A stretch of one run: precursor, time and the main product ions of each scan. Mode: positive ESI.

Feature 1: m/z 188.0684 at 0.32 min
Peak: 84.9597 / 5 | Peak: 93.9589 / 4 | Peak: 96.0421 / 36 | Peak: 119.0303 / 8 | Peak: 124.0367 / 5 | Peak: 126.0373 / 7
Peak: 127.0603 / 27 | Peak: 128.0709 / 7 | Peak: 137.0405 / 4 | Peak: 143.0553 / 80 | Peak: 144.0478 / 38 | Peak: 144.0631 / 100
Peak: 146.9962 / 5 | Peak: 147.0255 / 17 | Peak: 150.8700 / 5 | Peak: 165.0073 / 9 | Peak: 165.0358 / 5 | Peak: 176.0598 / 6
Peak: 183.0186 / 7

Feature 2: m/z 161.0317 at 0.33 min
Peak: 85.0136 / 4 | Peak: 103.0240 / 20 | Peak: 105.0033 / 4 | Peak: 115.0239 / 3 | Peak: 119.0302 / 6 | Peak: 121.0345 / 7
Peak: 131.0190 / 4 | Peak: 133.0345 / 100 | Peak: 137.0408 / 3 | Peak: 147.0249 / 7 | Peak: 151.0452 / 35 | Peak: 161.0297 / 87

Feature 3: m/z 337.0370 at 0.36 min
Peak: 135.0028 / 84 | Peak: 174.9821 / 12 | Peak: 192.9934 / 100 | Peak: 211.0042 / 3 | Peak: 247.0032 / 4 | Peak: 250.9924 / 4
Peak: 265.0146 / 83 | Peak: 323.0133 / 4 | Peak: 337.0365 / 9

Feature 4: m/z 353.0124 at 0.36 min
Peak: 135.0028 / 100 | Peak: 208.9707 / 8 | Peak: 236.9656 / 3 | Peak: 280.9915 / 24 | Peak: 353.0132 / 11

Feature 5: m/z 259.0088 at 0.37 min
Peak: 148.0258 / 7 | Peak: 149.0123 / 4 | Peak: 154.9690 / 24 | Peak: 158.9278 / 9 | Peak: 160.1011 / 3 | Peak: 164.8700 / 4
Peak: 168.9783 / 50 | Peak: 171.0317 / 5 | Peak: 176.9386 / 8 | Peak: 184.9890 / 4 | Peak: 185.0580 / 10 | Peak: 186.9890 / 100
Peak: 190.9886 / 14 | Peak: 202.9543 / 5 | Peak: 204.0162 / 4 | Peak: 204.9336 / 14 | Peak: 205.0002 / 10 | Peak: 205.0876 / 3
Peak: 222.9442 / 9 | Peak: 240.9972 / 17 | Peak: 259.0100 / 70

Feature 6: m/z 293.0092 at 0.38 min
Peak: 98.9754 / 29 | Peak: 110.9752 / 30 | Peak: 116.9855 / 21 | Peak: 128.9857 / 38 | Peak: 135.0031 / 100 | Peak: 140.9857 / 9
Peak: 143.0010 / 10 | Peak: 143.0189 / 12 | Peak: 145.0347 / 21 | Peak: 146.9968 / 20 | Peak: 149.0123 / 25 | Peak: 157.0341 / 9
Peak: 158.9963 / 33 | Peak: 163.0284 / 12 | Peak: 170.9966 / 23 | Peak: 173.0292 / 10 | Peak: 175.0446 / 13 | Peak: 177.0076 / 10
Peak: 182.9969 / 19 | Peak: 187.0276 / 15 | Peak: 187.0443 / 11 | Peak: 189.0074 / 15 | Peak: 191.0401 / 22 | Peak: 192.9934 / 97
Peak: 201.0071 / 87 | Peak: 202.9779 / 24 | Peak: 205.0380 / 13 | Peak: 206.9658 / 14 | Peak: 219.0180 / 55 | Peak: 220.9680 / 12
Peak: 220.9867 / 32 | Peak: 237.0289 / 47 | Peak: 247.0092 / 9 | Peak: 265.0153 / 65 | Peak: 265.0597 / 67 | Peak: 283.0696 / 21

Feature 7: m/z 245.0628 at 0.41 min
Peak: 84.9596 / 2 | Peak: 103.0240 / 2 | Peak: 116.0708 / 2 | Peak: 119.0185 / 3 | Peak: 133.0344 / 4 | Peak: 145.0349 / 2
Peak: 149.0122 / 2 | Peak: 151.0450 / 3 | Peak: 153.0547 / 3 | Peak: 157.0344 / 2 | Peak: 162.9937 / 2 | Peak: 170.0789 / 3
Peak: 171.0493 / 2 | Peak: 172.9783 / 5 | Peak: 173.0121 / 13 | Peak: 173.0279 / 2 | Peak: 173.0491 / 2 | Peak: 185.0294 / 2
Peak: 187.0273 / 3 | Peak: 189.0072 / 2 | Peak: 190.9526 / 3 | Peak: 190.9886 / 50 | Peak: 191.0222 / 11 | Peak: 199.0621 / 5
Peak: 199.0800 / 2 | Peak: 201.0242 / 4 | Peak: 203.0400 / 2 | Peak: 205.0380 / 2 | Peak: 208.9639 / 3 | Peak: 213.0853 / 15
Peak: 215.0764 / 2 | Peak: 217.0381 / 5 | Peak: 217.0739 / 3 | Peak: 227.0396 / 3 | Peak: 227.0752 / 2 | Peak: 245.0635 / 100

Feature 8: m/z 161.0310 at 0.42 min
Peak: 84.9598 / 4 | Peak: 85.0135 / 4 | Peak: 103.0240 / 21 | Peak: 105.0032 / 4 | Peak: 115.0238 / 4 | Peak: 121.0345 / 7
Peak: 131.0189 / 5 | Peak: 133.0345 / 100 | Peak: 151.0451 / 32 | Peak: 161.0296 / 82

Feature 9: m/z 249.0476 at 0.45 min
Peak: 84.9597 / 9 | Peak: 101.0084 / 6 | Peak: 119.0188 / 16 | Peak: 129.0031 / 59 | Peak: 131.0020 / 8 | Peak: 131.0186 / 9
Peak: 133.0172 / 20 | Peak: 143.0188 / 43 | Peak: 147.0138 / 100 | Peak: 149.0120 / 25 | Peak: 151.0274 / 10 | Peak: 155.0189 / 36
Peak: 159.0137 / 22 | Peak: 161.0294 / 39 | Peak: 167.0216 / 6 | Peak: 171.0140 / 17 | Peak: 173.0294 / 38 | Peak: 174.9914 / 9
Peak: 177.0243 / 18 | Peak: 177.0432 / 16 | Peak: 183.0137 / 7 | Peak: 185.0289 / 7 | Peak: 189.0242 / 55 | Peak: 191.0398 / 5
Peak: 193.0017 / 5 | Peak: 195.0530 / 6 | Peak: 203.0223 / 6 | Peak: 203.0398 / 5 | Peak: 203.0582 / 5 | Peak: 207.0344 / 6
Peak: 221.0330 / 21 | Peak: 221.0509 / 7 | Peak: 231.0319 / 8 | Peak: 231.0721 / 5 | Peak: 239.0436 / 6 | Peak: 249.0461 / 47

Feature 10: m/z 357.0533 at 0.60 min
Peak: 119.0013 / 4 | Peak: 145.0178 / 3 | Peak: 163.0278 / 18 | Peak: 181.0387 / 5 | Peak: 189.0435 / 10 | Peak: 199.0815 / 4
Peak: 207.0540 / 34 | Peak: 215.0585 / 3 | Peak: 233.0695 / 52 | Peak: 251.0805 / 31 | Peak: 274.9430 / 4 | Peak: 277.0959 / 100
Peak: 295.1075 / 3 | Peak: 357.0529 / 88

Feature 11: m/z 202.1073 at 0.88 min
Peak: 99.0441 / 15 | Peak: 105.0034 / 32 | Peak: 106.0042 / 51 | Peak: 118.0463 / 20 | Peak: 130.0409 / 51 | Peak: 148.0524 / 30
Peak: 158.0729 / 36 | Peak: 174.0679 / 21 | Peak: 176.0831 / 40 | Peak: 178.2069 / 15 | Peak: 184.0880 / 100 | Peak: 191.9896 / 26

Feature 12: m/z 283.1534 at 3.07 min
Peak: 79.0543 / 7 | Peak: 81.0337 / 5 | Peak: 81.0700 / 10 | Peak: 83.0493 / 7 | Peak: 93.0699 / 12 | Peak: 95.0492 / 8
Peak: 95.0855 / 10 | Peak: 97.0647 / 10 | Peak: 99.0440 / 100 | Peak: 101.0596 / 6 | Peak: 105.0698 / 4 | Peak: 107.0490 / 10
Peak: 107.0856 / 7 | Peak: 109.0647 / 7 | Peak: 111.0805 / 5 | Peak: 119.0855 / 7 | Peak: 121.1011 / 11 | Peak: 123.0803 / 9
Peak: 125.0597 / 13 | Peak: 131.0853 / 5 | Peak: 135.1167 / 9 | Peak: 137.0961 / 9 | Peak: 145.1012 / 13 | Peak: 147.0803 / 5
Peak: 149.0962 / 4 | Peak: 163.1117 / 16 | Peak: 165.0909 / 14 | Peak: 173.0960 / 12 | Peak: 181.1224 / 5 | Peak: 183.1015 / 9
Peak: 191.1060 / 6 | Peak: 205.1223 / 4 | Peak: 207.1015 / 4 | Peak: 223.1316 / 4 | Peak: 265.1417 / 8 | Peak: 283.1522 / 56

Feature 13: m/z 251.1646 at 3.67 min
Peak: 79.0543 / 27 | Peak: 81.0702 / 44 | Peak: 85.0649 / 52 | Peak: 93.0700 / 58 | Peak: 95.0492 / 28 | Peak: 95.0855 / 51
Peak: 97.0652 / 31 | Peak: 99.0442 / 66 | Peak: 105.0699 / 49 | Peak: 107.0856 / 68 | Peak: 109.0650 / 64 | Peak: 109.1008 / 26
Peak: 111.0804 / 26 | Peak: 119.0856 / 36 | Peak: 121.0649 / 29 | Peak: 121.1010 / 26 | Peak: 123.0804 / 55 | Peak: 125.0960 / 26
Peak: 131.0858 / 27 | Peak: 133.1013 / 51 | Peak: 135.0805 / 41 | Peak: 145.1013 / 32 | Peak: 147.1169 / 57 | Peak: 149.0960 / 26
Peak: 151.1119 / 22 | Peak: 153.0910 / 20 | Peak: 157.1011 / 30 | Peak: 159.1168 / 23 | Peak: 173.1327 / 34 | Peak: 175.1117 / 61
Peak: 191.1434 / 28 | Peak: 193.1219 / 30 | Peak: 205.1270 / 26 | Peak: 215.1429 / 30 | Peak: 233.1543 / 46 | Peak: 251.1624 / 100

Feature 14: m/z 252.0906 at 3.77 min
Peak: 185.0848 / 7 | Peak: 201.0797 / 6 | Peak: 203.0954 / 44 | Peak: 211.0634 / 4 | Peak: 221.1062 / 17 | Peak: 229.0748 / 47
Peak: 247.0855 / 100

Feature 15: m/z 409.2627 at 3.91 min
Peak: 81.0699 / 40 | Peak: 83.0492 / 47 | Peak: 85.0648 / 59 | Peak: 93.0700 / 80 | Peak: 95.0490 / 58 | Peak: 95.0855 / 50
Peak: 97.0649 / 54 | Peak: 99.0442 / 86 | Peak: 105.0699 / 50 | Peak: 107.0855 / 100 | Peak: 109.0649 / 65 | Peak: 109.1012 / 41
Peak: 111.0804 / 71 | Peak: 119.0854 / 58 | Peak: 121.1010 / 47 | Peak: 123.0803 / 63 | Peak: 125.0962 / 98 | Peak: 127.0751 / 46
Peak: 127.1118 / 54 | Peak: 131.0854 / 34 | Peak: 133.1016 / 45 | Peak: 135.0801 / 43 | Peak: 141.0905 / 38 | Peak: 145.1012 / 61
Peak: 147.1168 / 36 | Peak: 149.0961 / 72 | Peak: 151.1118 / 47 | Peak: 153.0909 / 51 | Peak: 161.0961 / 43 | Peak: 163.1119 / 60
Peak: 165.0909 / 50 | Peak: 183.1012 / 45 | Peak: 187.1115 / 40 | Peak: 205.1222 / 42 | Peak: 373.2007 / 42 | Peak: 391.2082 / 54

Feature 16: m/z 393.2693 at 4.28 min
Peak: 81.0700 / 28 | Peak: 83.0492 / 23 | Peak: 85.0648 / 23 | Peak: 93.0699 / 42 | Peak: 95.0493 / 35 | Peak: 95.0855 / 30
Peak: 97.0649 / 31 | Peak: 99.0441 / 40 | Peak: 99.0802 / 21 | Peak: 105.0700 / 28 | Peak: 107.0853 / 49 | Peak: 109.0649 / 44
Peak: 109.1013 / 21 | Peak: 111.0805 / 26 | Peak: 119.0853 / 41 | Peak: 121.1013 / 32 | Peak: 123.0804 / 43 | Peak: 125.0962 / 59
Peak: 127.1115 / 37 | Peak: 133.1013 / 32 | Peak: 135.0800 / 36 | Peak: 139.0752 / 23 | Peak: 145.1014 / 37 | Peak: 147.1171 / 36
Peak: 149.0956 / 38 | Peak: 151.1119 / 27 | Peak: 153.0910 / 23 | Peak: 155.1065 / 24 | Peak: 161.0963 / 26 | Peak: 163.1121 / 31
Peak: 165.0910 / 21 | Peak: 165.1272 / 21 | Peak: 205.1234 / 36 | Peak: 357.2425 / 26 | Peak: 375.2544 / 26 | Peak: 393.2639 / 100

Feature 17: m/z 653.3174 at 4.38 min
Peak: 85.1017 / 4 | Peak: 136.9216 / 9 | Peak: 154.9321 / 32 | Peak: 172.9427 / 96 | Peak: 177.9485 / 3 | Peak: 189.2363 / 3
Peak: 190.9532 / 68 | Peak: 195.9588 / 42 | Peak: 208.9644 / 5 | Peak: 213.9693 / 34 | Peak: 261.1749 / 4 | Peak: 323.1205 / 26
Peak: 341.1304 / 100 | Peak: 359.1415 / 18 | Peak: 364.1451 / 4 | Peak: 465.2056 / 3 | Peak: 491.3077 / 5

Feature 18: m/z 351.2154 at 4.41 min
Peak: 79.0543 / 19 | Peak: 81.0700 / 32 | Peak: 83.0493 / 14 | Peak: 85.0648 / 23 | Peak: 93.0698 / 43 | Peak: 95.0492 / 20
Peak: 95.0856 / 38 | Peak: 97.0648 / 21 | Peak: 99.0442 / 34 | Peak: 99.0805 / 23 | Peak: 105.0700 / 24 | Peak: 107.0855 / 47
Peak: 109.0648 / 21 | Peak: 109.1012 / 19 | Peak: 111.0803 / 18 | Peak: 119.0853 / 30 | Peak: 121.0647 / 18 | Peak: 121.1012 / 29
Peak: 123.0805 / 30 | Peak: 125.0961 / 29 | Peak: 131.0856 / 17 | Peak: 133.1008 / 29 | Peak: 135.0804 / 20 | Peak: 135.1167 / 17
Peak: 139.0754 / 17 | Peak: 145.1012 / 20 | Peak: 147.1171 / 24 | Peak: 149.0963 / 18 | Peak: 153.0908 / 17 | Peak: 157.1009 / 18
Peak: 159.1170 / 20 | Peak: 163.1122 / 29 | Peak: 173.1324 / 15 | Peak: 183.1016 / 14 | Peak: 333.2068 / 18 | Peak: 351.2134 / 100

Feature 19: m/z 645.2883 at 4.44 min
Peak: 89.9636 / 36 | Peak: 107.9743 / 5 | Peak: 113.9636 / 19 | Peak: 131.9741 / 8 | Peak: 169.9202 / 10 | Peak: 187.9310 / 100
Peak: 205.9420 / 13 | Peak: 210.9480 / 3 | Peak: 211.9305 / 24 | Peak: 241.1248 / 4 | Peak: 259.1350 / 18 | Peak: 277.1452 / 6
Peak: 338.1091 / 7 | Peak: 339.0928 / 6 | Peak: 356.1191 / 8 | Peak: 357.1038 / 5 | Peak: 375.1145 / 7 | Peak: 380.1156 / 5

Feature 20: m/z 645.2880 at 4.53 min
Peak: 85.0649 / 4 | Peak: 89.9637 / 37 | Peak: 107.9742 / 5 | Peak: 113.9643 / 21 | Peak: 125.0953 / 5 | Peak: 131.9744 / 7
Peak: 169.9204 / 11 | Peak: 180.8231 / 4 | Peak: 187.9310 / 100 | Peak: 205.9412 / 14 | Peak: 211.9315 / 22 | Peak: 229.9431 / 4
Peak: 241.1248 / 7 | Peak: 259.1353 / 21 | Peak: 277.1458 / 9 | Peak: 285.8990 / 4 | Peak: 338.1093 / 5 | Peak: 339.0926 / 5
Peak: 356.1177 / 5 | Peak: 357.1049 / 6 | Peak: 380.1210 / 6

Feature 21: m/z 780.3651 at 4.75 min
Peak: 303.1615 / 16 | Peak: 327.1601 / 4 | Peak: 329.1773 / 59 | Peak: 347.1881 / 100 | Peak: 370.2035 / 4 | Peak: 409.1343 / 22
Peak: 427.1444 / 8 | Peak: 603.4284 / 17 | Peak: 683.3849 / 26

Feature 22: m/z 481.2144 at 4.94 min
Peak: 163.0284 / 5 | Peak: 189.0435 / 3 | Peak: 207.0546 / 6 | Peak: 233.0689 / 4 | Peak: 241.1474 / 2 | Peak: 243.1631 / 24
Peak: 251.0807 / 3 | Peak: 259.1587 / 4 | Peak: 261.1738 / 26 | Peak: 269.1788 / 3 | Peak: 279.1841 / 2 | Peak: 287.1894 / 36
Peak: 305.2003 / 6 | Peak: 313.2050 / 9 | Peak: 331.2154 / 38 | Peak: 349.2289 / 2 | Peak: 357.2318 / 18 | Peak: 375.2417 / 19
Peak: 399.2415 / 2 | Peak: 401.2588 / 47 | Peak: 419.2680 / 10 | Peak: 481.2142 / 100

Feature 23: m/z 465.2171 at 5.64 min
Peak: 95.0854 / 3 | Peak: 269.1790 / 8 | Peak: 271.1943 / 44 | Peak: 287.1896 / 6 | Peak: 289.2047 / 22 | Peak: 297.2101 / 3
Peak: 315.2207 / 41 | Peak: 333.2298 / 5 | Peak: 341.2364 / 9 | Peak: 359.2469 / 29 | Peak: 383.2477 / 4 | Peak: 385.2979 / 73
Peak: 403.2732 / 24 | Peak: 465.2190 / 100

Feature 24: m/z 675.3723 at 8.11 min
Peak: 142.9383 / 1 | Peak: 151.0340 / 1 | Peak: 195.0603 / 1 | Peak: 239.0862 / 1 | Peak: 265.1014 / 1 | Peak: 419.2407 / 1
Peak: 555.4224 / 16 | Peak: 571.4157 / 1 | Peak: 595.4132 / 1 | Peak: 675.3711 / 100

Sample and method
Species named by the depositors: Homo sapiens
Acquired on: Q Exactive
Material: surface swab
Setting: house
Extract: ethanol
Title: Homechem LCMS data
